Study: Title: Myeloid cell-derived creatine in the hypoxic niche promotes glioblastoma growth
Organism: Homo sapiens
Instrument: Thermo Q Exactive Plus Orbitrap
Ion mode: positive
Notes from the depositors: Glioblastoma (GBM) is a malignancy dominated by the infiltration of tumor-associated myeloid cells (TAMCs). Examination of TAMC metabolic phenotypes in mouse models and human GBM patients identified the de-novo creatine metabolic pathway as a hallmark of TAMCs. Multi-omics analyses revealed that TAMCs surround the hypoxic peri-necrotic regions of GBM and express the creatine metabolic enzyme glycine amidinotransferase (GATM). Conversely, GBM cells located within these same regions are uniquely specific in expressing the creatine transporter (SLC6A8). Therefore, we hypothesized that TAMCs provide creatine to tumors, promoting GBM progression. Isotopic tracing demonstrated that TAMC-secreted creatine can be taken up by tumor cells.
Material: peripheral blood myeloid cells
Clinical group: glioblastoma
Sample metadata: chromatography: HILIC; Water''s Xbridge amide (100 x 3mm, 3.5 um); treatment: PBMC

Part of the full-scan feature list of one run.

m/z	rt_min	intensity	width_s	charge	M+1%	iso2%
95.0604	18.38	4.3e5	22	-	-	-
245.2465	18.38	3.1e4	32	-	-	-
146.1712	18.38	3.0e4	42	-	-	-
246.1813	18.38	1.4e4	16	-	-	-
123.1204	18.41	4.7e4	16	-	-	-
186.1125	18.41	3.3e4	54	-	-	-
202.9693	18.41	2.8e4	10	-	-	-
186.9953	18.41	2.5e4	14	-	-	-
167.0928	18.41	2.0e4	20	-	-	-
140.0706	18.41	1.8e4	166	-	-	-
301.2595	18.41	1.8e4	50	-	-	-
202.1073	18.41	1.7e4	60	-	-	-
168.1131	18.41	1.6e4	24	-	-	-
230.1498	18.41	1.6e4	54	-	-	-
178.9248	18.41	1.6e4	24	-	-	-
153.0652	18.41	1.5e4	26	-	-	-
234.8519	18.41	1.5e4	40	-	-	-
546.4001	18.41	1.3e4	22	-	-	-
684.4872	18.41	1.3e4	38	-	-	-
218.9433	18.41	1.3e4	14	-	-	-
264.2167	18.41	1.1e4	26	-	-	-
314.2800	18.41	1.1e4	10	-	-	-
117.1134	18.45	2.2e5	26	-	-	-
77.0709	18.45	1.0e5	8	-	-	-
414.3211	18.45	1.9e4	58	-	-	-
276.2169	18.45	1.8e4	44	-	-	-
171.0764	18.45	1.5e4	34	-	-	-
102.0743	18.45	1.3e4	46	-	-	-
146.0600	18.45	1.3e4	14	-	-	-
189.0524	18.45	1.2e4	22	-	-	-
60.4848	18.45	1.1e4	24	-	-	-
158.9961	18.45	1.1e4	16	-	-	-
230.2113	18.48	1.5e4	74	-	-	-
123.9407	18.48	1.4e4	18	-	-	-
182.0812	18.51	1.1e4	16	-	-	-
146.1593	18.55	3.6e4	50	-	-	-
143.1179	18.55	1.6e4	28	-	-	-
367.0936	18.55	1.5e4	12	-	-	-
137.0589	18.55	1.3e4	26	-	-	-
113.1073	18.58	2.3e5	96	-	-	-
272.2332	18.58	1.9e4	40	-	-	-
316.8657	18.58	1.1e4	10	-	-	-
77.0710	18.61	1.2e5	16	-	-	-
226.0479	18.61	1.1e4	16	-	-	-
304.2481	18.65	1.6e4	54	-	-	-
436.3726	18.65	1.5e4	38	-	-	-
243.1340	18.65	1.2e4	40	-	-	-
266.1520	18.68	1.4e4	18	-	-	-
100.0393	18.68	1.4e4	12	-	-	-
502.3736	18.75	1.6e4	50	-	-	-
244.2272	18.75	1.5e4	20	-	-	-
218.1751	18.75	1.2e4	26	-	-	-
223.1178	18.75	1.2e4	18	-	-	-
151.0617	18.75	1.0e4	12	-	-	-
124.0869	18.78	1.5e5	74	-	-	-
179.1179	18.81	1.2e4	8	-	-	-
74.0600	18.85	3.3e5	94	-	-	-
